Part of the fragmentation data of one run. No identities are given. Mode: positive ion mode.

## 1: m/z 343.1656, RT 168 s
Peak	m/z	Rel. Int. %
1	105.037	93
2	106.040	12
3	107.044	4
4	149.065	3
5	163.080	100
6	164.083	14
7	181.056	13
8	215.029	3
9	241.106	4
10	341.207	4

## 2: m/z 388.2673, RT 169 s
Peak	m/z	Rel. Int. %
1	87.046	4
2	89.063	74
3	90.064	4
4	107.076	3
5	133.091	100
6	134.093	7
7	177.118	28
8	178.121	3
9	221.144	3
10	239.155	2
11	283.180	3
12	327.210	2
13	371.243	13

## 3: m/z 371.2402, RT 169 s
Peak	m/z	Rel. Int. %
1	87.046	5
2	89.063	100
3	131.075	5
4	133.090	82
5	134.095	7
6	149.062	6
7	151.081	3
8	177.119	15
9	181.048	4
10	197.017	4
11	369.200	5

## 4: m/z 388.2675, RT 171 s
Peak	m/z	Rel. Int. %
1	87.047	3
2	89.063	100
3	90.068	6
4	117.096	3
5	131.076	3
6	133.091	97
7	134.093	5
8	149.066	3
9	177.119	25
10	215.029	3
11	283.190	3
12	327.214	3
13	371.240	11

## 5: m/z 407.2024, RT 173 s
Peak	m/z	Rel. Int. %
1	128.992	5
2	187.085	6
3	235.104	8
4	249.121	15
5	349.193	17
6	407.204	100

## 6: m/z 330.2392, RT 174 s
Peak	m/z	Rel. Int. %
1	105.037	25
2	116.111	14
3	123.120	5
4	149.065	100
5	150.068	5

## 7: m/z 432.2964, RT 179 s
Peak	m/z	Rel. Int. %
1	87.048	5
2	89.063	88
3	90.067	4
4	107.075	3
5	131.076	3
6	133.091	100
7	134.094	5
8	175.101	2
9	177.118	39
10	178.122	3
11	221.145	6
12	249.074	3
13	283.185	2
14	327.215	2
15	371.239	4
16	415.269	13
17	416.271	3

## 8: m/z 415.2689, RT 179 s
Peak	m/z	Rel. Int. %
1	81.075	4
2	84.084	8
3	87.048	6
4	89.063	98
5	90.067	6
6	95.089	2
7	99.050	3
8	102.096	9
9	115.043	7
10	116.075	3
11	123.121	32
12	128.112	2
13	131.074	3
14	133.091	75
15	134.094	4
16	145.054	45
17	146.059	3
18	159.070	5
19	162.080	4
20	177.118	17
21	178.121	3
22	202.114	100
23	203.118	7
24	216.131	32
25	217.137	2
26	228.131	13
27	231.064	6
28	237.081	2
29	239.138	4
30	241.113	5
31	249.077	3
32	259.091	2
33	285.074	2
34	305.102	2
35	413.241	2

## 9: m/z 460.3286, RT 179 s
Peak	m/z	Rel. Int. %
1	89.063	14
2	105.036	2
3	133.091	15
4	134.090	3
5	177.117	9
6	184.086	6
7	195.036	2
8	204.089	2
9	213.049	10
10	229.086	11
11	231.061	33
12	232.065	3
13	233.080	4
14	247.093	23
15	249.074	44
16	250.073	3
17	251.095	3
18	283.164	3
19	287.092	35
20	288.098	3
21	305.101	100
22	306.106	10
23	307.110	3
24	327.215	3
25	415.269	8
26	416.276	2
27	440.187	6
28	458.202	7
29	460.333	4

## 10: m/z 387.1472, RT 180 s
Peak	m/z	Rel. Int. %
1	140.074	3
2	175.036	3
3	193.046	4
4	195.040	7
5	213.051	30
6	214.055	3
7	231.062	100
8	232.067	9
9	249.073	92
10	250.076	10
11	251.075	2
12	267.084	2
13	387.146	2

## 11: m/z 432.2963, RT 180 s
Peak	m/z	Rel. Int. %
1	87.048	5
2	89.063	85
3	90.068	10
4	107.074	4
5	133.090	100
6	134.095	6
7	135.093	2
8	151.045	8
9	165.062	2
10	177.119	24
11	178.125	4
12	213.055	4
13	221.148	3
14	231.061	10
15	249.072	15
16	251.137	3
17	261.116	7
18	275.092	3
19	283.184	2
20	371.245	5
21	415.231	3
22	415.268	10

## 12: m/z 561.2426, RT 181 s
Peak	m/z	Rel. Int. %
1	149.066	3
2	167.075	3
3	181.053	2
4	213.051	11
5	217.095	3
6	231.062	49
7	232.066	3
8	249.028	3
9	249.075	100
10	250.077	11
11	277.082	4
12	305.103	2
13	307.130	3
14	323.155	2
15	337.116	93
16	338.119	12
17	387.147	88
18	388.152	19
19	389.151	5
20	405.156	6
21	527.178	5

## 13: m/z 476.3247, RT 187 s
Peak	m/z	Rel. Int. %
1	87.048	5
2	89.064	79
3	90.067	3
4	130.070	3
5	131.075	2
6	133.091	100
7	134.095	8
8	159.073	4
9	175.104	2
10	177.119	34
11	178.122	3
12	184.082	6
13	216.131	11
14	221.146	5
15	229.105	6
16	249.122	3
17	260.123	2
18	415.272	3
19	459.297	14
20	460.304	4
21	474.252	2

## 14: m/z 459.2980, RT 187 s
Peak	m/z	Rel. Int. %
1	87.047	9
2	89.064	90
3	90.068	4
4	107.073	4
5	116.074	3
6	131.074	4
7	133.091	100
8	134.095	6
9	137.064	7
10	167.078	4
11	177.120	21
12	179.078	4
13	221.147	4
14	233.087	8
15	249.117	6
16	251.134	5
17	261.114	4
18	271.108	3
19	307.104	3
20	457.259	5

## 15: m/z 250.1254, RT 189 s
Peak	m/z	Rel. Int. %
1	115.058	28
2	116.066	20
3	128.067	42
4	129.075	69
5	130.081	15
6	131.054	12
7	131.090	41
8	141.075	46
9	142.083	34
10	144.063	48
11	145.070	33
12	146.077	19
13	155.066	19
14	156.063	14
15	157.071	51
16	158.079	23
17	159.087	100
18	160.090	18
19	161.065	20
20	161.102	26
21	169.076	17
22	170.080	48
23	171.051	12
24	171.087	28
25	172.058	12
26	173.066	19
27	174.073	17
28	175.081	23
29	187.083	41
30	188.089	12
31	189.061	33
32	189.099	20
33	203.078	52
34	204.085	48
35	205.093	17
36	216.087	21

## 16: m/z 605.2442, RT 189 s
Peak	m/z	Rel. Int. %
1	127.043	1
2	159.085	1
3	167.077	4
4	168.080	1
5	181.095	1
6	187.083	1
7	204.093	1
8	213.131	1
9	219.109	1
10	249.123	19
11	250.125	5
12	251.128	3
13	261.123	1
14	265.117	1
15	291.132	4
16	293.146	2
17	295.162	1
18	296.211	1
19	320.116	2
20	337.119	3
21	363.145	1
22	365.152	7
23	366.152	1
24	415.144	1
25	440.178	1
26	445.198	4
27	477.174	1
28	495.177	4
29	496.169	1
30	521.205	2
31	521.706	2
32	537.183	1
33	590.218	2
34	602.238	2
35	602.738	1
36	605.245	100

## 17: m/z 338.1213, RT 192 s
Peak	m/z	Rel. Int. %
1	95.052	19
2	105.037	39
3	161.104	21
4	197.021	19
5	203.049	23
6	215.033	18
7	259.019	18
8	319.161	18
9	338.122	100

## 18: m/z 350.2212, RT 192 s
Peak	m/z	Rel. Int. %
1	81.073	8
2	84.083	5
3	98.981	4
4	99.050	10
5	102.096	7
6	105.038	4
7	115.044	13
8	123.122	34
9	140.149	7
10	143.099	43
11	145.055	48
12	146.059	5
13	153.063	8
14	153.097	4
15	156.108	4
16	159.072	21
17	174.080	4
18	202.081	4
19	202.115	100
20	203.115	5
21	216.131	43
22	217.138	5
23	227.148	6
24	228.131	8
25	249.121	5
26	250.164	9
27	324.229	7
28	341.256	5

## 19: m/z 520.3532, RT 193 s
Peak	m/z	Rel. Int. %
1	87.047	8
2	89.064	75
3	90.066	4
4	107.073	2
5	124.042	2
6	131.075	3
7	133.091	100
8	134.095	7
9	175.102	4
10	177.119	37
11	178.124	2
12	181.057	2
13	219.110	8
14	221.148	7
15	265.117	2
16	337.119	5
17	503.327	17
18	504.333	4
19	520.357	2

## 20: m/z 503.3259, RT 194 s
Peak	m/z	Rel. Int. %
1	87.048	11
2	89.064	100
3	131.075	4
4	133.091	72
5	134.095	7
6	177.118	20
7	181.056	4
8	233.087	4
9	251.135	4
10	258.121	4
11	261.120	6
12	265.151	6
13	267.165	5
14	277.074	3
15	291.129	4
16	293.151	6
17	295.103	3
18	295.131	4
19	295.161	5

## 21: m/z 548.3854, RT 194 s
Peak	m/z	Rel. Int. %
1	89.062	4
2	133.092	12
3	149.063	3
4	151.079	3
5	181.055	8
6	199.068	2
7	207.111	2
8	213.131	9
9	233.090	12
10	265.113	3
11	265.154	2
12	268.092	3
13	277.075	3
14	287.132	2
15	293.149	3
16	295.157	4
17	301.125	2
18	307.165	9
19	308.170	2
20	321.140	3
21	323.164	6
22	335.169	3
23	337.028	2
24	337.119	100
25	338.122	22
26	339.111	2
27	365.148	2
28	503.322	4
29	545.222	15
30	546.226	7
31	548.386	4

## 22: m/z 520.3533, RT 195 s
Peak	m/z	Rel. Int. %
1	87.049	14
2	89.063	36
3	103.042	13
4	133.091	69
5	147.049	11
6	149.064	14
7	167.078	9
8	177.119	45
9	181.057	15
10	181.096	9
11	189.099	19
12	193.077	9
13	219.110	100
14	240.094	12
15	249.119	14
16	261.120	13
17	262.126	9
18	265.150	13
19	283.160	15
20	291.135	10
21	295.157	10
22	307.165	13
23	309.208	10
24	337.120	19
25	503.328	25
26	520.360	8

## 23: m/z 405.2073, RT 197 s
Peak	m/z	Rel. Int. %
1	103.058	4
2	105.040	3
3	105.075	4
4	107.053	3
5	123.048	4
6	131.055	7
7	133.070	3
8	135.085	3
9	137.065	4
10	139.045	5
11	145.072	3
12	149.065	2
13	151.082	3
14	159.088	3
15	161.065	5
16	163.082	8
17	167.077	100
18	168.081	13
19	175.083	5
20	179.075	3
21	181.057	2
22	181.093	5
23	187.083	5
24	193.094	11
25	205.092	2
26	233.128	2
27	247.092	4
28	249.122	3

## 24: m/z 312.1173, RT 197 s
Peak	m/z	Rel. Int. %
1	98.980	5
2	105.038	36
3	116.991	3
4	125.063	3
5	149.066	100
6	151.046	17
7	152.051	2
8	167.077	16
9	181.057	6
10	245.042	2

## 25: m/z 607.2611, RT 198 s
Peak	m/z	Rel. Int. %
1	133.091	2
2	137.063	3
3	167.076	6
4	181.056	7
5	213.133	3
6	231.068	2
7	249.126	5
8	265.117	2
9	265.149	3
10	267.172	6
11	268.169	3
12	291.106	3
13	291.134	18
14	292.133	3
15	293.104	2
16	293.150	12
17	294.151	3
18	295.161	6
19	307.163	7
20	309.176	3
21	323.159	6
22	337.117	21
23	338.121	3
24	351.187	3
25	365.151	23
26	366.156	6
27	367.201	5
28	399.095	4
29	605.248	9
30	607.261	100

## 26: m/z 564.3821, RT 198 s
Peak	m/z	Rel. Int. %
1	87.048	5
2	89.064	63
3	90.067	3
4	131.076	4
5	133.091	100
6	134.095	8
7	175.104	4
8	177.119	40
9	178.122	6
10	181.056	3
11	221.148	7
12	249.122	4
13	265.176	4
14	307.164	3
15	323.156	3
16	337.116	7
17	365.151	3
18	503.328	2
19	547.355	24
20	548.360	5
21	564.382	5

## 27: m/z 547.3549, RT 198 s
Peak	m/z	Rel. Int. %
1	87.048	9
2	89.064	84
3	90.067	8
4	107.075	3
5	117.096	2
6	123.047	3
7	131.075	4
8	133.092	100
9	134.095	8
10	149.066	3
11	177.062	2
12	177.119	30
13	178.123	4
14	181.057	6
15	205.061	2
16	221.146	4
17	233.089	14
18	249.125	4
19	275.133	3
20	283.162	5
21	285.141	22
22	286.146	6
23	291.134	4
24	293.150	10
25	294.163	2
26	301.106	4
27	305.136	3
28	307.161	9
29	319.119	9
30	323.167	3
31	337.118	75
32	338.123	19
33	339.125	2
34	385.142	4
35	386.143	2
36	545.217	5

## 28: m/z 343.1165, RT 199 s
Peak	m/z	Rel. Int. %
1	81.074	3
2	85.033	5
3	93.077	2
4	95.054	4
5	95.090	2
6	97.070	3
7	105.038	87
8	106.042	3
9	107.087	3
10	109.033	2
11	109.070	4
12	123.049	4
13	123.122	6
14	130.129	26
15	140.053	13
16	149.066	3
17	151.046	4
18	151.079	3
19	153.061	10
20	155.076	6
21	156.143	3
22	163.082	79
23	164.086	8
24	167.077	3
25	171.072	3
26	181.057	100
27	182.059	9
28	183.064	3
29	199.068	3
30	205.091	2
31	225.117	5
32	249.117	3
33	263.093	4
34	267.168	4
35	323.197	4
36	341.206	8

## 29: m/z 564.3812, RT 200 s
Peak	m/z	Rel. Int. %
1	87.049	7
2	89.064	66
3	90.066	5
4	103.043	6
5	133.091	100
6	134.093	7
7	175.103	4
8	177.119	34
9	181.058	8
10	221.148	8
11	227.067	5
12	245.080	14
13	249.120	46
14	250.123	7
15	251.131	5
16	261.053	7
17	263.090	26
18	265.158	5
19	267.167	27
20	279.134	5
21	301.110	19
22	301.146	5
23	302.108	6
24	307.163	16
25	317.087	6
26	319.120	74
27	320.119	9
28	321.144	12
29	323.158	22
30	337.118	24
31	338.124	6
32	365.153	15
33	503.327	5
34	547.354	15
35	548.356	5
36	564.387	5

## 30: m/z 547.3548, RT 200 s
Peak	m/z	Rel. Int. %
1	89.065	7
2	99.047	5
3	123.047	7
4	133.089	13
5	151.044	4
6	177.119	13
7	181.056	12
8	227.173	4
9	233.092	10
10	245.079	16
11	249.122	5
12	263.090	18
13	265.150	4
14	267.123	4
15	267.167	28
16	268.171	4
17	275.135	5
18	285.144	17
19	286.135	4
20	291.131	5
21	293.149	5
22	301.108	15
23	302.118	4
24	303.102	7
25	305.149	12
26	307.129	10
27	307.164	28
28	319.120	67
29	320.120	5
30	337.119	100
31	338.123	34
32	365.159	3
33	545.223	4
34	545.283	13

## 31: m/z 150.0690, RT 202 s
Peak	m/z	Rel. Int. %
1	77.042	19
2	91.060	3
3	95.054	29
4	96.057	6
5	105.040	100
6	106.043	5
7	111.046	4
8	121.035	12

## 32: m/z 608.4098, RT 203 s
Peak	m/z	Rel. Int. %
1	87.048	6
2	89.064	57
3	107.074	2
4	117.095	2
5	131.076	6
6	133.092	100
7	134.095	8
8	175.104	4
9	177.119	43
10	178.125	4
11	221.148	10
12	265.175	4
13	267.168	65
14	268.172	8
15	293.148	4
16	337.118	5
17	353.232	3
18	365.151	10
19	366.157	2
20	591.381	21
21	592.386	6
22	593.389	3
23	605.244	2
24	608.413	9

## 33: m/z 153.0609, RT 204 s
Peak	m/z	Rel. Int. %
1	65.043	8
2	91.058	4
3	94.046	16
4	95.053	3
5	111.048	16
6	121.035	100
7	122.037	10
8	153.057	3

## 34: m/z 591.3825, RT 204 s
Peak	m/z	Rel. Int. %
1	87.048	8
2	89.064	84
3	90.068	4
4	107.074	4
5	131.075	5
6	133.091	100
7	134.096	4
8	137.066	4
9	145.142	4
10	149.064	5
11	159.105	3
12	177.119	24
13	178.124	6
14	265.175	3
15	267.166	21
16	268.172	3
17	275.100	26
18	275.137	6
19	276.102	5
20	279.133	5
21	281.150	3
22	293.149	3
23	301.145	5
24	315.174	6
25	319.133	3
26	321.149	3
27	337.116	10
28	345.138	3
29	347.159	4
30	349.182	3
31	350.180	3
32	351.191	8
33	365.156	4
34	495.226	2

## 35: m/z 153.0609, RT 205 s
Peak	m/z	Rel. Int. %
1	65.042	15
2	77.043	5
3	79.060	4
4	91.058	4
5	94.046	15
6	105.049	3
7	111.048	15
8	121.034	100
9	122.038	10

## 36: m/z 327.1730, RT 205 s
Peak	m/z	Rel. Int. %
1	94.046	3
2	103.058	5
3	105.074	4
4	121.069	10
5	122.041	7
6	123.086	3
7	131.054	18
8	132.057	3
9	133.070	17
10	135.085	7
11	137.065	100
12	138.069	9
13	145.072	7
14	151.082	9
15	157.071	4
16	163.081	27
17	164.086	4
18	171.042	3
19	175.080	3
20	181.057	3
21	185.056	4
22	189.100	4
23	193.141	4
24	203.068	6
25	205.083	3
26	211.075	3
27	215.068	2
28	221.078	3
29	229.084	5
30	235.120	5
31	247.096	9
32	283.133	5
33	285.112	3
34	295.148	3
35	301.145	14
36	325.213	18

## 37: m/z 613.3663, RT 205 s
Peak	m/z	Rel. Int. %
1	89.066	1
2	137.064	2
3	181.058	4
4	245.081	3
5	263.094	4
6	267.168	15
7	268.170	6
8	269.173	1
9	285.144	6
10	295.165	1
11	297.143	1
12	297.181	1
13	299.124	1
14	299.159	1
15	301.112	4
16	302.116	2
17	317.082	1
18	319.120	20
19	320.123	3
20	337.118	2
21	338.124	1
22	349.141	1
23	349.175	4
24	351.195	8
25	352.197	2
26	353.168	2
27	353.208	3
28	354.220	1
29	355.157	1
30	355.190	1
31	365.153	2
32	366.153	2
33	367.187	2
34	368.193	1
35	369.238	2
36	613.366	100

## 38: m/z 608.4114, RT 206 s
Peak	m/z	Rel. Int. %
1	89.064	10
2	103.043	3
3	133.092	29
4	175.103	4
5	177.119	12
6	181.058	5
7	267.168	100
8	268.173	10
9	269.172	3
10	285.145	10
11	291.134	21
12	292.137	3
13	293.148	12
14	295.165	5
15	297.143	3
16	301.109	7
17	303.128	3
18	307.161	3
19	309.180	3
20	319.121	9
21	320.124	3
22	325.210	3
23	337.120	13
24	338.120	4
25	347.127	3
26	347.162	7
27	349.176	9
28	351.169	3
29	351.196	6
30	363.154	3
31	365.151	17
32	365.213	3
33	366.163	3
34	367.205	4
35	591.391	4
36	605.249	3

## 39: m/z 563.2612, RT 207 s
Peak	m/z	Rel. Int. %
1	227.069	3
2	245.079	15
3	247.105	25
4	248.109	2
5	263.091	24
6	264.093	2
7	267.167	7
8	285.143	6
9	291.130	4
10	299.108	2
11	301.109	34
12	302.113	4
13	305.152	4
14	319.072	4
15	319.120	100
16	320.126	16
17	321.126	4
18	337.120	12
19	338.125	3
20	563.262	8

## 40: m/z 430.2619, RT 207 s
Peak	m/z	Rel. Int. %
1	84.086	4
2	99.050	7
3	102.096	7
4	105.037	9
5	115.043	19
6	121.068	5
7	123.123	25
8	149.067	5
9	159.071	38
10	160.074	4
11	167.080	8
12	174.079	4
13	176.098	6
14	181.061	4
15	209.054	4
16	215.029	4
17	216.132	100
18	217.132	7
19	227.070	7
20	233.086	7
21	240.094	8
22	245.079	35
23	263.090	27
24	264.092	5
25	298.210	4
26	301.107	12
27	319.059	4
28	319.121	25
29	321.059	4
30	427.293	5
31	430.264	15

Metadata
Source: Homo sapiens
MS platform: maXis
Preparation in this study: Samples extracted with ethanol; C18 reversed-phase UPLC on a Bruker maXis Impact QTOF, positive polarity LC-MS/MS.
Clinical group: healthy late preterm infant
Material: feces
Method: C18 RP-UPLC maXis Impact positive mode
